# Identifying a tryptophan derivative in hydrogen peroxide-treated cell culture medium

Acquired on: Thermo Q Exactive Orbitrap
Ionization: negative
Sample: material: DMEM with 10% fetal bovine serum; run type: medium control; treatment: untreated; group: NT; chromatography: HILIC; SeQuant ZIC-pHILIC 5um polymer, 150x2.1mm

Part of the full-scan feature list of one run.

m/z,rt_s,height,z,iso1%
228.0887,855,2.7e4,-,-
204.0885,855,2.7e4,-,-
200.0936,855,2.6e4,-,-
214.0730,855,2.6e4,-,-
201.0776,855,2.5e4,-,-
307.0679,855,2.4e4,-,-
135.0302,855,2.3e4,-,-
96.9416,856,1.2e5,-,-
130.0400,856,8.3e4,-,-
322.9299,859,2.9e4,-,-
244.9522,860,1.5e5,-,-
159.0668,860,5.5e4,-,-
271.9250,860,5.0e4,1,22
272.9216,860,4.0e4,-,-
249.0511,860,2.4e4,-,-
226.9415,860,2.3e4,-,-
91.0389,862,8.8e4,-,-
248.0541,862,4.2e4,-,-
176.9257,863,5.6e4,-,-
247.0569,863,3.3e4,-,-
272.9144,864,1.0e5,-,-
314.8959,864,2.6e4,-,-
332.8814,864,2.5e4,-,-
288.9497,866,1.1e5,-,-
200.9857,866,3.1e4,-,-
262.9532,866,2.4e4,-,-
210.9718,867,7.3e4,-,-
186.9642,867,6.0e4,-,-
228.9207,867,4.5e4,-,-
216.9184,868,1.5e5,-,-
175.9362,868,5.6e4,-,-
282.9531,868,2.6e4,-,-
96.9412,870,2.1e5,-,-
254.9036,870,1.2e5,-,-
194.9755,870,6.5e4,-,-
238.9006,870,3.9e4,-,-
161.0459,870,3.0e4,-,-
91.0389,871,1.1e5,-,-
97.0109,871,7.5e4,-,-
176.9322,871,4.4e4,-,-
336.8685,871,4.2e4,-,-
194.8787,872,1.2e5,-,-
84.0081,872,1.1e5,-,-
159.0668,872,6.1e4,-,-
171.0670,872,5.1e4,-,-
232.8832,874,6.0e4,-,-
93.0178,874,4.6e4,-,-
94.9963,874,4.6e4,-,-
352.8333,874,3.0e4,-,-
91.0366,874,2.4e4,-,-
330.8513,874,2.4e4,-,-
218.9047,875,1.0e5,-,-
330.8421,875,9.6e4,-,-
134.9149,875,3.3e4,-,-
120.9367,875,3.0e4,-,-
254.8941,877,2.1e5,-,-
152.9166,877,1.4e5,-,-
314.8647,877,1.0e5,1,15
236.8833,877,6.7e4,-,-
434.8264,877,6.0e4,-,-
79.9562,877,5.5e4,-,-
232.8741,877,5.2e4,-,-
456.8087,877,4.6e4,-,-
412.8431,877,4.0e4,-,-
178.9119,877,3.5e4,-,-
316.8725,877,3.5e4,-,-
434.8139,877,2.8e4,-,-
292.8950,878,1.2e5,-,-
198.9182,878,4.0e4,-,-
180.9417,878,3.3e4,-,-
98.9367,878,3.2e4,-,-
308.0482,879,2.4e4,-,-
145.0510,880,1.6e5,-,-
95.9794,880,1.3e5,-,-
136.9390,880,1.2e5,-,-
133.0509,880,7.0e4,-,-
157.0511,880,6.5e4,-,-
98.9727,880,3.7e4,-,-
198.9268,880,3.5e4,-,-
93.0083,880,3.1e4,-,-
137.9397,880,2.3e4,-,-
336.8591,882,1.6e5,-,-
216.8966,882,4.8e4,-,-
290.9678,882,4.6e4,-,-
136.9515,882,2.8e4,-,-
69.0083,882,2.4e4,-,-
96.9502,883,3.3e4,-,-
338.8546,883,2.5e4,-,-
98.9657,884,7.2e4,-,-
93.0178,884,5.2e4,-,-
238.8912,884,4.6e4,-,-
294.8868,884,2.5e4,-,-
156.9259,884,2.4e4,-,-
138.9696,886,2.1e5,-,-
85.0284,886,1.2e5,-,-
194.9777,886,5.6e4,-,-
336.8685,886,3.3e4,-,-
177.0218,886,3.2e4,-,-
218.9440,886,2.5e4,-,-
91.0051,886,2.5e4,-,-
96.9758,887,1.9e5,-,-
272.9145,888,9.4e4,-,-
187.0242,888,2.8e4,-,-
296.9216,888,2.8e4,-,-
202.0729,888,2.7e4,-,-
192.9094,888,2.5e4,-,-
171.0670,890,4.1e4,-,-
238.9007,890,3.8e4,-,-
330.8924,890,3.8e4,-,-
144.0557,890,2.4e4,-,-
252.9146,891,2.0e5,-,-
216.9808,891,1.3e5,1,7
271.9250,891,6.7e4,-,-
272.9217,891,5.8e4,-,-
426.8805,891,2.8e4,-,-
94.9965,892,4.7e4,-,-
96.9857,892,2.7e4,-,-
254.9911,892,2.6e4,-,-
355.0587,894,3.1e4,-,-
354.0616,895,2.6e4,-,-
263.0408,897,2.3e4,-,-
175.0240,898,7.0e4,-,-
96.9769,898,4.0e4,-,-
194.9458,901,7.2e4,-,-
176.9352,901,3.0e4,-,-
180.9512,901,2.3e4,-,-
254.9134,902,3.4e4,-,-
209.0087,902,3.2e4,-,-
205.0348,906,2.6e4,-,-
118.9505,909,5.3e4,-,-
96.9761,910,1.6e5,-,-
152.9262,910,5.1e4,-,-
171.0670,912,2.9e4,-,-
91.0389,913,9.5e4,-,-
96.9420,914,4.9e4,-,-
330.9018,914,3.4e4,-,-
312.8910,914,2.7e4,-,-
91.0290,916,6.8e4,-,-
94.9966,917,4.8e4,-,-
194.0292,917,2.4e4,-,-
252.9241,919,1.2e5,-,-
216.9280,919,5.4e4,-,-
136.9486,919,5.3e4,-,-
94.9626,920,4.8e4,-,-
234.9134,921,5.3e4,-,-
170.9961,921,5.2e4,-,-
372.9712,921,4.5e4,-,-
193.0258,921,3.4e4,-,-
212.8343,921,2.6e4,-,-
195.0325,923,8.0e4,-,-
423.0849,923,4.9e4,-,-
422.0881,923,3.2e4,-,-
193.0233,923,2.4e4,-,-
111.0077,924,8.2e4,-,-
192.0224,927,1.5e5,-,-
154.9647,927,7.1e4,-,-
139.0061,927,3.1e4,-,-
117.0183,928,1.3e5,-,-
294.9935,928,6.2e4,-,-
161.0083,928,2.8e4,-,-
304.0610,930,7.2e4,-,-
107.0352,931,1.7e5,1,5
305.0581,931,8.9e4,1,11
96.9763,932,1.0e5,-,-
91.0290,932,4.1e4,-,-
163.0617,932,3.2e4,-,-
131.0353,932,2.7e4,-,-
207.0369,934,3.1e4,-,-
252.0304,937,6.4e4,-,-
204.0331,937,6.3e4,-,-
93.0178,937,5.3e4,-,-
248.0233,938,1.5e5,1,9
205.8321,941,2.4e4,-,-
158.9432,942,6.8e4,-,-
336.8987,944,2.7e4,-,-
93.0179,951,5.0e4,-,-
386.0340,952,5.5e4,-,-
387.0309,952,2.5e4,-,-
136.0506,953,4.5e4,-,-
580.0253,956,1.1e5,1,19
579.0286,956,9.9e4,-,-
116.9819,958,2.4e4,-,-
622.9945,958,2.3e4,-,-
94.9965,960,4.7e4,-,-
93.0178,962,4.7e4,-,-
94.9630,962,4.6e4,-,-
240.8706,963,2.3e4,-,-
147.0289,966,2.3e4,-,-
216.9186,969,5.0e4,-,-
136.9611,969,4.0e4,-,-
224.9155,970,3.3e4,-,-
93.0179,973,4.8e4,-,-
192.9190,973,3.8e4,-,-
132.0557,974,8.1e4,-,-
145.0511,974,5.3e4,-,-
91.0290,974,5.0e4,-,-
131.0353,974,4.7e4,-,-
163.0618,974,4.6e4,-,-
148.0507,974,4.5e4,-,-
122.0349,974,4.2e4,-,-
176.9413,974,3.6e4,-,-
121.0509,974,3.1e4,-,-
130.0400,974,2.5e4,-,-
118.0400,974,2.3e4,-,-
94.9960,978,5.0e4,-,-
208.9341,982,9.8e4,-,-
210.9312,991,3.9e4,-,-
105.9348,994,1.7e5,-,-
92.0243,995,5.5e4,-,-
310.9022,996,3.3e4,1,26
216.9185,1002,3.5e4,-,-
91.0389,1012,1.1e5,-,-
196.9292,1012,2.5e4,-,-
94.9631,1013,4.7e4,-,-
94.9965,1014,5.0e4,-,-
93.0178,1017,4.8e4,-,-
165.0185,1020,7.8e4,1,10
209.0087,1021,9.7e4,1,9
83.0240,1025,8.2e4,-,-
93.0178,1028,5.1e4,-,-
114.9352,1031,1.1e5,-,-
94.9961,1032,5.2e4,-,-
195.9052,1037,6.2e4,-,-
107.9330,1038,7.5e4,-,-
216.9185,1038,3.2e4,-,-
80.9641,1045,8.0e4,-,-
272.8833,1045,7.5e4,-,-
131.0816,1049,1.1e5,1,7
94.9625,1051,5.1e4,-,-
179.0553,1052,2.9e4,-,-
91.0389,1053,1.1e5,-,-
117.9276,1053,4.1e4,-,-
94.9961,1055,5.1e4,-,-
91.0389,1080,1.2e5,-,-
92.0243,1080,4.5e4,-,-
93.0178,1081,5.1e4,-,-
195.9052,1086,7.8e4,1,10
117.9276,1086,5.9e4,-,-
272.8833,1089,8.8e4,-,-
93.0178,1091,5.1e4,-,-
159.0654,1105,3.3e4,-,-
150.9372,1105,2.4e4,-,-
194.9392,1106,4.7e4,-,-
83.0240,1112,2.2e5,1,3
132.0557,1112,1.5e5,-,-
145.0510,1112,1.5e5,1,6
131.0353,1112,1.5e5,1,4
92.0243,1112,1.3e5,-,-
122.0349,1112,1.3e5,-,-
163.0617,1112,1.2e5,1,8
91.0290,1112,1.1e5,-,-
136.0506,1112,1.1e5,-,-
148.0507,1112,9.6e4,1,8
121.0509,1112,8.1e4,-,-
108.0192,1112,7.5e4,-,-
120.0557,1112,7.1e4,-,-
110.0349,1112,6.7e4,-,-
134.0350,1112,6.4e4,-,-
82.0400,1112,6.2e4,-,-
150.0663,1112,5.8e4,-,-
81.0447,1112,5.5e4,-,-
130.0400,1112,5.4e4,-,-
124.0506,1112,5.2e4,-,-
157.0511,1112,5.1e4,-,-
95.0240,1112,5.1e4,-,-
118.0400,1112,5.0e4,-,-
147.0667,1112,5.0e4,-,-
149.0460,1112,4.9e4,-,-
175.0618,1112,4.9e4,-,-
186.0778,1112,4.9e4,-,-
105.0448,1112,4.9e4,-,-
68.0130,1112,4.7e4,-,-
171.0670,1112,4.5e4,-,-
159.0668,1112,4.5e4,-,-
123.0553,1112,4.2e4,-,-
162.0664,1112,3.8e4,-,-
121.0397,1112,3.8e4,-,-
189.0775,1112,3.7e4,-,-
177.0775,1112,3.5e4,-,-
172.0621,1112,3.2e4,-,-
111.0553,1112,3.2e4,-,-
97.0396,1112,3.1e4,-,-
190.0728,1112,3.0e4,-,-
138.0663,1112,3.0e4,-,-
187.0620,1112,3.0e4,-,-
202.0729,1112,3.0e4,-,-
161.0461,1112,2.9e4,-,-
125.0346,1112,2.7e4,-,-
160.0507,1112,2.6e4,-,-
144.0557,1112,2.5e4,-,-
146.0714,1112,2.4e4,-,-
133.0510,1113,7.9e4,-,-
90.0087,1113,6.1e4,-,-
114.9320,1113,3.8e4,-,-
116.0243,1113,3.5e4,-,-
117.0196,1113,2.3e4,-,-
93.0179,1114,5.3e4,-,-
152.9702,1120,3.1e4,-,-
91.0389,1121,1.2e5,-,-
194.9392,1121,4.6e4,-,-
95.9791,1130,2.2e5,-,-
194.9392,1131,4.0e4,-,-
92.0243,1134,1.1e5,-,-
161.0461,1134,2.5e4,-,-
93.0178,1135,5.8e4,-,-
94.9629,1137,5.0e4,-,-
145.0510,1138,9.1e4,-,-
159.0669,1138,3.4e4,-,-
171.0670,1138,3.1e4,-,-
313.1858,1138,2.5e4,-,-
203.0882,1139,4.8e4,-,-
319.0635,1141,7.5e4,-,-
219.0659,1141,3.8e4,-,-
76.9902,1141,3.3e4,-,-
185.0900,1143,6.3e4,-,-
91.0290,1145,6.3e4,-,-
94.9965,1145,5.3e4,-,-
229.0803,1145,2.9e4,-,-
146.9650,1147,3.7e4,-,-
94.9961,1149,4.8e4,-,-
174.9544,1154,7.2e4,-,-
94.9630,1154,4.8e4,-,-
93.0178,1160,5.5e4,-,-
94.9965,1162,5.1e4,-,-
94.9961,1176,5.3e4,-,-
194.9392,1183,5.2e4,-,-
93.0178,1185,5.0e4,-,-
91.0290,1189,6.5e4,-,-
91.0389,1193,1.2e5,-,-
173.9567,1194,1.4e5,-,-
94.9625,1197,5.2e4,-,-
155.9460,1197,2.4e4,-,-
91.0050,1197,2.4e4,-,-
91.0389,1198,1.3e5,-,-
195.0857,1198,9.0e4,-,-
232.9244,1200,1.4e5,-,-
236.9529,1200,2.9e4,1,25
235.0786,1201,2.9e4,-,-
131.0815,1202,1.4e5,-,-
138.0924,1202,9.1e4,-,-
94.9966,1202,4.7e4,-,-
91.0389,1206,1.4e5,-,-
205.0940,1208,7.1e4,-,-
146.9650,1208,4.7e4,-,-
182.1086,1208,4.2e4,-,-
91.0289,1210,2.8e4,-,-
174.9540,1213,8.9e4,-,-
93.0178,1213,6.0e4,-,-
194.9392,1217,3.6e4,-,-
114.9352,1218,1.0e5,-,-
313.9311,1219,1.1e5,-,-
93.0178,1221,5.9e4,-,-
92.0243,1221,4.5e4,-,-
94.9967,1229,4.5e4,-,-
93.0178,1236,5.4e4,-,-
91.0389,1237,1.3e5,-,-
194.9392,1251,3.9e4,-,-
106.0399,1252,2.2e5,-,-
107.0352,1252,7.0e4,-,-
92.0243,1254,4.6e4,-,-
93.0178,1256,5.7e4,-,-
91.0389,1259,1.3e5,-,-
94.9962,1262,5.1e4,-,-
93.0178,1263,6.1e4,-,-
194.9392,1263,4.2e4,-,-
92.0243,1267,4.5e4,-,-
94.9631,1267,4.5e4,-,-
174.9540,1270,6.7e4,-,-
98.9657,1270,5.1e4,-,-
188.9537,1272,2.5e4,-,-
93.0178,1273,5.1e4,-,-
148.9609,1273,4.1e4,-,-
75.9935,1273,2.8e4,-,-
93.0178,1281,5.5e4,-,-
168.9479,1285,2.5e4,-,-
93.0178,1294,5.9e4,-,-
107.0352,1302,6.5e4,-,-
92.0243,1302,5.4e4,-,-
194.9392,1303,3.7e4,-,-
93.0178,1306,5.4e4,-,-
94.9965,1312,4.8e4,-,-
93.0178,1313,6.1e4,-,-
132.8668,1314,3.0e4,-,-
91.0055,1319,2.5e4,-,-
328.9252,1320,9.6e4,-,-
194.9392,1324,3.7e4,-,-
91.0389,1326,1.4e5,-,-
93.0178,1328,5.6e4,-,-
407.9021,1338,2.8e4,-,-
91.0389,1341,1.4e5,-,-
194.9392,1342,3.6e4,-,-
93.0178,1344,6.1e4,-,-
94.9961,1345,4.9e4,-,-
406.9026,1348,1.3e5,-,-
314.8858,1349,3.9e4,-,-
91.0389,1350,1.4e5,-,-
194.9392,1355,3.7e4,-,-
134.9599,1366,3.4e4,-,-
91.0389,1367,1.4e5,-,-
114.9353,1368,8.6e4,-,-
